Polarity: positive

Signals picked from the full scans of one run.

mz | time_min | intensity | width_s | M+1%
480.219 | 4.35 | 1.8e2 | 2 | -
128.950 | 4.36 | 5.4e1 | 8 | -
757.190 | 4.41 | 4.4e3 | 3 | 34
787.200 | 4.43 | 3.8e3 | 3 | 35
626.173 | 4.43 | 1.8e3 | 3 | 25
678.084 | 4.43 | 1.3e2 | 5 | -
463.125 | 4.43 | 1.2e2 | 3 | -
628.193 | 4.43 | 1.0e2 | 5 | -
482.231 | 4.44 | 1.9e2 | 4 | 30
679.087 | 4.44 | 1.1e2 | 3 | -
535.142 | 4.46 | 2.1e2 | 4 | 28
480.220 | 4.47 | 1.9e2 | 3 | 32
482.237 | 4.52 | 1.1e2 | 3 | -
801.216 | 4.52 | 5.8e1 | 3 | -
683.137 | 4.54 | 3.1e2 | 3 | -
684.149 | 4.54 | 9.1e1 | 4 | -
130.967 | 4.56 | 6.3e1 | 28 | -
433.113 | 4.57 | 1.8e2 | 3 | -
787.202 | 4.61 | 7.4e1 | 4 | -
339.069 | 4.66 | 2.0e2 | 3 | -
358.141 | 4.66 | 7.8e1 | 4 | -
503.184 | 4.67 | 2.5e2 | 4 | 29
520.194 | 4.67 | 8.1e1 | 3 | -
593.146 | 4.67 | 8.0e1 | 4 | -
311.128 | 4.67 | 8.0e1 | 3 | -
538.221 | 4.67 | 5.5e1 | 3 | -
757.189 | 4.68 | 2.5e2 | 3 | 47
787.195 | 4.69 | 7.2e1 | 3 | -
147.045 | 4.71 | 6.2e1 | 3 | -
463.119 | 4.73 | 1.9e2 | 3 | -
130.968 | 4.73 | 6.3e1 | 12 | -
128.952 | 4.74 | 5.8e1 | 16 | -
449.107 | 4.75 | 2.0e2 | 4 | -
321.060 | 4.79 | 9.9e1 | 3 | -
854.118 | 4.85 | 6.0e1 | 4 | -
801.214 | 4.85 | 5.5e3 | 3 | 37
855.136 | 4.85 | 6.6e1 | 3 | 53
741.192 | 4.87 | 2.3e3 | 3 | 36
825.128 | 4.87 | 8.1e1 | 4 | 50
494.131 | 4.88 | 1.0e2 | 2 | 29
